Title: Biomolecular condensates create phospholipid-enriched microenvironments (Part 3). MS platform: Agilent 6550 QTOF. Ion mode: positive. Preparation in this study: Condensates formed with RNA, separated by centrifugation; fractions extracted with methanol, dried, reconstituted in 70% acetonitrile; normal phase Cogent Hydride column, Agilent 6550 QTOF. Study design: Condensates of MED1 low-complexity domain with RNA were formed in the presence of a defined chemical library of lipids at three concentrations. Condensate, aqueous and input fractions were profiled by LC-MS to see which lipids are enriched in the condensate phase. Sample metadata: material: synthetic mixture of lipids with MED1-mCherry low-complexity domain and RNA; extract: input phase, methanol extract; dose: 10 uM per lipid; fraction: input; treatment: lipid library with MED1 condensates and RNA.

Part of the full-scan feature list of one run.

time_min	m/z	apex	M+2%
2.61	709.093	1.5e4	-
2.61	352.215	1.4e4	-
2.63	291.083	4.1e4	-
2.63	740.544	3.9e4	-
2.63	353.119	2.4e4	-
2.63	270.172	1.3e4	-
2.65	151.097	3.1e4	-
2.65	478.099	3.1e4	-
2.65	214.144	2.7e4	-
2.65	234.149	1.8e4	-
2.65	215.102	1.8e4	-
2.65	184.133	1.4e4	-
2.65	216.159	8.6e3	-
2.65	920.687	7.7e3	-
2.66	130.122	2.5e4	-
2.66	449.091	2.4e4	-
2.66	561.092	1.8e4	-
2.66	206.154	1.7e4	-
2.66	156.137	1.4e4	-
2.66	187.010	1.4e4	-
2.66	168.122	1.2e4	-
2.66	167.106	1.0e4	-
2.66	355.285	1.0e4	-
2.66	354.285	9.3e3	-
2.66	254.139	8.0e3	-
2.66	307.079	7.2e3	-
2.68	87.026	1.5e4	-
2.68	222.121	1.3e4	-
2.68	393.286	1.2e4	-
2.68	314.273	1.2e4	-
2.68	325.309	1.0e4	-
2.68	360.043	9.7e3	-
2.68	176.056	9.5e3	-
2.68	322.316	9.4e3	-
2.68	295.262	9.2e3	-
2.68	162.076	9.1e3	-
2.68	168.136	9.0e3	-
2.68	507.147	8.9e3	-
2.68	121.051	8.7e3	-
2.68	309.205	8.4e3	-
2.68	569.435	7.8e3	-
2.68	207.105	7.1e3	-
2.68	265.215	7.0e3	-
2.69	111.091	3.6e4	-
2.69	276.195	3.6e4	-
2.69	569.097	2.5e4	-
2.69	115.122	2.0e4	-
2.69	308.187	1.9e4	-
2.69	263.088	1.8e4	-
2.69	210.116	1.7e4	-
2.69	97.065	1.4e4	-
2.69	311.294	1.4e4	-
2.69	281.248	1.2e4	-
2.69	267.193	1.2e4	-
2.69	141.065	1.2e4	-
2.69	203.106	1.1e4	-
2.69	224.128	9.9e3	-
2.69	256.263	9.3e3	-
2.69	473.264	9.1e3	-
2.69	282.278	8.6e3	-
2.69	775.593	8.6e3	-
2.71	555.293	4.1e4	-
2.71	184.046	4.1e4	-
2.71	502.193	2.9e4	-
2.71	284.295	1.7e4	-
2.71	370.258	1.4e4	-
2.71	543.146	1.3e4	-
2.73	383.984	1.7e4	-
2.73	283.263	1.6e4	-
2.73	313.236	1.5e4	-
2.75	122.096	3.7e4	-
2.75	331.054	2.8e4	-
2.75	134.081	2.5e4	-
2.79	860.667	3.1e4	-
2.79	143.082	2.8e4	-
2.83	241.180	2.7e4	-
2.83	291.266	2.6e4	-
2.83	279.162	2.3e4	-
2.83	432.239	1.8e4	-
2.84	212.151	3.4e4	-
2.84	283.226	2.1e4	-
2.86	217.106	3.4e4	-
2.86	227.201	2.3e4	-
2.86	263.235	2.2e4	-
2.88	223.206	3.8e4	-
2.88	144.066	3.4e4	-
2.88	269.247	2.6e4	-
2.89	235.180	2.2e4	-
2.94	292.201	3.9e4	-
2.94	144.075	3.2e4	-
2.94	237.232	2.9e4	-
2.94	338.352	2.6e4	-
2.94	291.274	2.3e4	-
2.94	331.269	2.3e4	-
2.96	321.325	2.6e4	-
2.96	227.211	2.1e4	-
2.96	255.242	2.0e4	-
2.96	335.341	1.8e4	-
2.98	269.221	2.2e4	-
2.98	213.196	2.2e4	-
2.98	354.240	2.0e4	-
2.99	122.105	2.2e4	-
3.01	223.216	3.9e4	-
3.01	353.239	2.6e4	-
3.01	262.139	2.0e4	-
3.01	208.130	1.8e4	-
3.03	378.176	2.2e4	-
3.04	790.591	3.9e4	-
3.04	351.232	2.7e4	-
3.08	904.694	3.5e4	-
3.11	236.107	2.5e4	-
3.11	235.190	2.4e4	-
3.11	208.180	2.1e4	-
3.17	177.098	2.7e4	-
3.19	266.222	3.1e4	-
3.21	190.101	2.5e4	-
3.26	225.154	3.0e4	-
3.32	241.219	1.9e4	-
3.34	261.135	3.8e4	-
3.34	213.189	2.0e4	-
3.36	89.071	2.5e4	-
3.36	177.088	2.3e4	-
3.37	268.107	2.6e4	-
3.41	834.616	3.1e4	-
3.41	227.201	1.8e4	-
3.42	238.116	3.8e4	-
3.42	295.199	3.5e4	-
3.42	266.212	3.3e4	-
3.42	901.238	2.4e4	-
3.42	291.265	2.0e4	-
3.42	307.203	2.0e4	-
3.44	948.720	3.4e4	-
3.44	186.078	2.4e4	-
3.46	232.120	2.8e4	-
3.51	112.062	3.9e4	-
3.59	60.044	4.1e4	-
3.62	190.091	2.9e4	-
3.62	236.096	2.6e4	-
3.69	122.097	2.2e4	-
3.82	127.015	2.7e4	-
3.82	198.149	2.1e4	-
3.82	302.209	2.1e4	-
3.84	878.641	2.1e4	-
3.89	208.046	1.9e4	-
3.92	282.094	2.9e4	-
3.97	992.746	2.8e4	-
3.97	247.128	1.9e4	-
4.08	774.591	1.9e4	-
4.12	291.264	2.0e4	-
4.13	415.212	2.0e4	-
4.22	122.096	2.1e4	-
4.28	194.103	3.1e4	-
4.51	1036.772	2.4e4	-
4.55	349.184	2.4e4	-
4.76	209.157	2.1e4	-
4.80	122.096	1.8e4	-
4.85	291.263	1.9e4	-
4.88	415.212	1.9e4	-
5.01	774.591	1.9e4	-
5.11	215.103	2.9e4	-
5.24	307.202	1.9e4	-
5.28	1080.798	2.8e4	-
5.28	89.071	1.8e4	-
5.31	549.417	2.2e4	-
5.33	371.228	4.1e4	-
5.49	235.180	3.4e4	-
5.51	376.172	3.1e4	-
5.54	368.255	1.7e4	-
5.57	244.096	2.1e4	-
5.79	1124.824	3.5e4	-
5.82	277.140	2.4e4	-
5.87	516.302	2.3e4	-
5.89	350.059	2.7e4	-
5.92	557.415	2.1e4	-
5.95	139.050	2.4e4	-
6.17	1168.849	2.9e4	-
6.29	190.090	2.1e4	-
6.30	579.427	2.8e4	-
6.37	208.170	3.1e4	-
6.38	560.328	3.5e4	-
6.38	139.050	2.8e4	-
6.52	1212.875	2.1e4	-
6.55	901.237	1.9e4	-
6.60	317.057	1.9e4	-
6.65	226.152	1.8e4	-
6.67	601.441	3.4e4	-
6.70	295.199	2.3e4	-
6.75	312.191	1.9e4	-
6.75	236.096	1.7e4	-
6.88	766.133	2.0e4	-
6.90	141.066	2.7e4	-
6.95	118.086	1.8e4	-
6.96	173.092	2.3e4	-
6.98	623.454	3.5e4	-
7.01	249.108	3.6e4	-
7.16	901.238	4.1e4	-
7.24	351.153	3.2e4	-
7.26	648.381	3.9e4	-
7.29	645.467	3.3e4	-
7.49	329.279	1.8e4	-
